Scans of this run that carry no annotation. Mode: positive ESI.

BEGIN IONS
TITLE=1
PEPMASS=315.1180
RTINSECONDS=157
105.022 100
149.049 47
203.000 16
181.083 13
214.077 12
193.078 12
284.881 11
202.092 10
139.031 9
118.905 5
END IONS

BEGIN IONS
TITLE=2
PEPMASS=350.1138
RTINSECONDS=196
160.033 100
114.025 67
98.046 30
234.130 18
136.064 17
80.934 16
86.082 15
255.030 15
116.019 14
162.026 14
179.135 14
249.081 14
117.020 14
248.924 13
267.935 13
309.132 13
142.025 13
168.896 12
119.070 12
143.033 12
270.931 12
127.048 11
127.024 11
193.083 11
348.072 11
223.046 11
174.068 11
153.048 10
175.056 10
161.039 9
100.960 9
240.966 9
250.095 9
107.042 8
148.891 8
87.015 8
END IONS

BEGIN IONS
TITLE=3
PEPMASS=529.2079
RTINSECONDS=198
321.120 100
338.148 25
277.130 20
322.123 19
484.183 18
136.064 17
278.132 14
263.113 9
339.153 9
248.105 9
495.145 8
146.054 8
292.139 8
501.211 7
303.111 7
265.125 7
331.104 6
279.108 6
301.135 6
440.191 6
413.207 5
261.110 5
293.153 5
502.218 5
91.040 5
259.059 5
411.171 5
247.093 4
319.909 4
51.072 4
79.023 4
100.024 4
133.042 4
289.128 4
263.951 4
362.123 4
END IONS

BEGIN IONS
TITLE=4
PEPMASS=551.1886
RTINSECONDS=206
551.189 100
523.194 28
524.184 20
222.990 12
307.010 11
149.148 11
151.050 11
258.067 10
204.053 10
535.073 10
361.120 10
292.790 9
342.042 9
417.148 9
360.192 9
321.128 9
344.904 9
368.101 9
377.068 9
287.108 9
362.134 9
471.184 9
502.264 9
231.007 8
456.848 8
494.185 8
506.179 8
252.926 8
343.112 8
418.131 8
279.046 8
399.928 8
214.045 8
344.118 8
510.841 8
338.101 7
END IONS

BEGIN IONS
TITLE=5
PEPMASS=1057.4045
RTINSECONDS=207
529.207 100
530.209 36
501.207 21
531.206 14
338.145 11
321.116 9
484.198 9
965.973 8
529.144 8
338.180 7
807.188 7
944.019 7
532.157 7
484.168 7
503.214 7
315.893 6
530.284 6
292.137 6
483.260 6
590.085 6
528.692 6
811.180 6
511.223 5
485.196 5
528.852 5
531.268 5
978.127 5
855.191 5
339.146 5
461.755 5
365.098 5
550.071 5
338.313 5
573.155 5
612.974 5
767.466 5
END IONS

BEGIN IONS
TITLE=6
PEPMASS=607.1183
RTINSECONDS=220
321.119 100
338.149 39
562.095 37
292.140 32
322.123 31
277.132 29
249.104 24
263.116 20
265.129 18
339.150 17
564.093 16
563.090 16
251.114 16
592.095 15
563.123 14
562.190 14
478.939 14
215.979 13
277.091 13
370.883 13
386.155 13
435.793 13
373.084 13
200.245 13
333.105 13
246.087 12
593.315 12
249.012 12
279.212 12
307.108 12
120.033 12
237.099 12
220.058 12
338.101 11
321.079 11
348.139 11
END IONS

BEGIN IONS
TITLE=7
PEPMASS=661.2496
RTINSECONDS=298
620.242 100
619.239 81
621.244 43
661.246 41
556.186 23
622.251 18
377.229 17
405.258 16
275.066 15
287.043 14
604.886 14
307.049 13
560.216 13
121.057 13
358.166 13
453.117 13
298.911 12
425.083 12
435.150 12
561.215 12
576.376 12
587.205 12
443.764 12
251.058 12
338.102 12
433.713 12
598.217 12
420.868 11
494.893 11
557.285 11
316.855 11
323.875 11
381.832 11
543.094 11
571.276 11
351.165 11
END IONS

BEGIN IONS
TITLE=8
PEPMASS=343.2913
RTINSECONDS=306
240.225 100
241.230 19
85.018 13
183.166 12
96.073 12
163.077 11
206.910 11
95.074 11
253.100 11
105.024 10
149.094 10
97.055 10
128.097 10
232.169 10
153.058 10
184.172 10
267.126 10
341.193 10
190.957 9
163.140 8
221.127 8
326.165 8
143.079 8
195.111 8
141.057 8
154.997 8
149.046 7
263.083 7
242.963 7
191.102 6
196.978 6
284.217 6
292.974 6
175.072 5
327.224 5
239.222 4
END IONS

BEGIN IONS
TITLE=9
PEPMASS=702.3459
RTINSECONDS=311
262.247 100
280.258 23
263.252 11
96.066 11
541.300 10
702.349 9
94.051 8
684.325 8
261.030 7
337.099 7
195.100 7
135.109 7
685.368 7
264.252 7
225.010 6
299.096 6
268.059 6
350.863 6
422.676 6
115.025 6
131.073 6
147.019 6
172.062 6
299.272 6
363.217 6
138.123 6
493.046 6
619.098 6
133.097 5
220.211 5
288.122 5
336.958 5
338.098 5
413.082 5
245.222 5
389.216 5
END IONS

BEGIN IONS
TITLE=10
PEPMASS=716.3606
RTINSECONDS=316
276.264 100
294.276 26
259.236 24
260.244 23
312.823 20
315.226 19
141.118 17
647.313 17
146.042 17
360.736 16
95.070 16
176.905 16
338.047 15
240.096 15
314.661 15
163.054 15
390.704 15
278.214 15
121.094 14
170.045 14
175.024 14
276.109 14
495.260 14
713.254 14
167.061 13
211.083 13
272.832 13
278.310 13
105.058 13
137.065 13
341.219 13
149.129 13
251.169 13
481.244 13
321.204 13
716.371 13
END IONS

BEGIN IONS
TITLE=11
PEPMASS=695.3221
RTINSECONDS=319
695.328 100
533.272 12
196.251 11
181.075 9
331.232 9
139.069 9
688.781 8
253.135 8
445.046 8
91.046 8
540.167 8
135.070 8
402.804 8
258.179 7
125.024 7
679.323 7
132.076 7
167.033 7
534.272 7
440.203 7
169.089 7
640.941 7
323.169 6
133.097 6
175.135 6
520.148 6
188.105 6
325.028 6
464.203 6
416.901 6
442.115 6
318.967 6
377.215 6
101.062 6
375.137 6
490.154 6
END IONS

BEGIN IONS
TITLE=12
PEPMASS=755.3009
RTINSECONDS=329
697.339 100
698.341 24
197.017 12
699.347 12
391.239 11
321.065 10
152.019 9
385.222 9
543.299 9
337.097 9
391.274 9
389.216 9
702.333 9
355.872 8
109.092 8
578.668 8
150.053 8
595.104 8
432.694 7
610.374 7
327.804 7
215.027 7
416.970 7
338.972 7
392.242 7
635.226 7
720.316 7
614.565 7
474.132 7
522.972 7
329.292 7
673.320 7
419.047 7
423.044 7
499.085 7
157.076 6
END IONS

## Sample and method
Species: Porites
Acquired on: maXis
Study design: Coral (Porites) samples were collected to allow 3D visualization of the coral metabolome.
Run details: material: coral tissue
Project: 3D Coral Metabolomics
